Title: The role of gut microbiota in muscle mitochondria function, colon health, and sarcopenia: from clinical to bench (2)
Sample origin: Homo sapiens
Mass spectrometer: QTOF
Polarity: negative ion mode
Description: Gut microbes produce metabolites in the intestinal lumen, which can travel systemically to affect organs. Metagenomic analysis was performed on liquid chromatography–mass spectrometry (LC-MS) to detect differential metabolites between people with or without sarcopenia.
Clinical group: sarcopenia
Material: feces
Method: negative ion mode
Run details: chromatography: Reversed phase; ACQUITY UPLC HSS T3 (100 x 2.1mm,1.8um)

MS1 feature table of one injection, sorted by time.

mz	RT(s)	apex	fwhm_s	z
131.038	244	4.8e2	4	-
435.083	244	4.6e2	3	-
393.109	244	4.4e2	2	-
394.105	244	3.9e2	2	-
377.112	244	3.7e2	2	-
468.103	244	3.6e2	3	-
568.170	244	3.6e2	3	-
380.902	244	3.5e2	3	-
547.211	244	3.2e2	5	-
191.046	245	1.0e3	5	-
218.046	245	8.3e2	4	-
328.041	245	6.2e2	4	-
407.123	245	5.9e2	3	-
142.066	245	5.8e2	3	-
289.043	245	5.3e2	2	-
203.046	245	5.1e2	3	-
319.109	245	5.0e2	2	-
375.097	245	4.7e2	2	-
610.204	245	3.6e2	3	-
466.087	245	3.2e2	2	-
335.103	245	2.9e2	2	-
72.994	245	2.6e2	3	-
193.050	245	4.5e2	2	-
232.059	246	7.9e2	9	-
245.139	246	8.4e2	2	-
305.150	246	7.9e2	3	-
262.024	246	5.0e2	4	-
670.159	246	4.4e2	3	-
607.165	247	1.0e3	3	1
183.064	247	7.3e2	3	-
187.098	247	4.4e2	14	-
257.138	247	3.1e2	3	-
522.153	247	9.9e2	3	-
259.049	247	9.7e2	2	-
495.135	247	5.2e2	3	-
335.161	248	1.7e3	4	1
539.161	248	1.2e3	4	-
601.151	248	5.8e2	3	-
541.158	248	5.5e2	3	-
170.884	248	3.7e2	4	-
153.092	248	3.2e2	2	-
286.111	248	1.1e3	3	-
319.129	248	7.6e2	3	-
371.136	248	4.5e2	3	-
259.144	249	1.1e3	3	-
303.135	249	8.3e2	3	-
506.111	249	4.6e2	3	-
734.045	249	4.6e2	2	-
229.107	249	4.2e2	3	-
770.022	249	3.9e2	2	-
654.166	249	8.6e2	3	-
772.017	249	4.3e2	2	-
289.165	250	7.4e2	3	-
652.168	250	4.3e2	3	-
667.139	250	2.6e2	2	-
187.861	250	5.9e2	11	-
239.129	250	4.4e2	2	-
189.858	250	3.0e2	11	-
145.862	250	2.9e2	3	-
201.888	251	6.3e2	8	-
630.184	251	4.4e2	2	-
184.883	251	4.0e2	3	-
476.101	252	1.6e3	4	1
265.108	252	1.2e3	3	-
231.123	252	8.4e2	3	-
310.128	252	8.0e2	2	-
359.207	252	5.6e2	7	-
220.846	252	5.2e2	122	-
151.076	252	4.3e2	2	-
201.025	252	3.7e2	8	-
198.907	252	3.1e2	11	-
1036.992	253	2.5e2	3	-
301.144	253	7.4e2	3	-
514.891	253	2.6e2	5	-
382.129	254	1.7e3	4	1
545.195	254	1.6e3	5	1
608.190	254	1.5e3	4	1
581.170	254	6.3e2	3	-
345.153	254	4.6e2	3	-
329.103	254	4.4e2	3	-
213.113	254	4.3e2	37	-
203.886	254	3.6e2	4	-
307.166	254	9.6e2	3	-
317.175	254	9.4e2	4	-
487.195	254	5.2e2	4	-
299.128	254	4.0e2	2	-
197.903	254	3.7e2	12	-
258.819	254	3.4e2	10	-
184.878	255	3.2e2	9	-
119.946	255	3.1e2	7	-
99.082	255	3.0e2	2	-
245.894	255	2.7e2	4	-
199.098	256	4.3e2	4	-
447.204	256	3.7e2	2	-
241.107	256	3.3e2	4	-
157.087	256	1.8e3	34	-
259.050	256	1.2e3	3	-
183.064	256	1.1e3	3	-
378.119	256	1.0e3	3	-
828.390	256	7.8e2	3	-
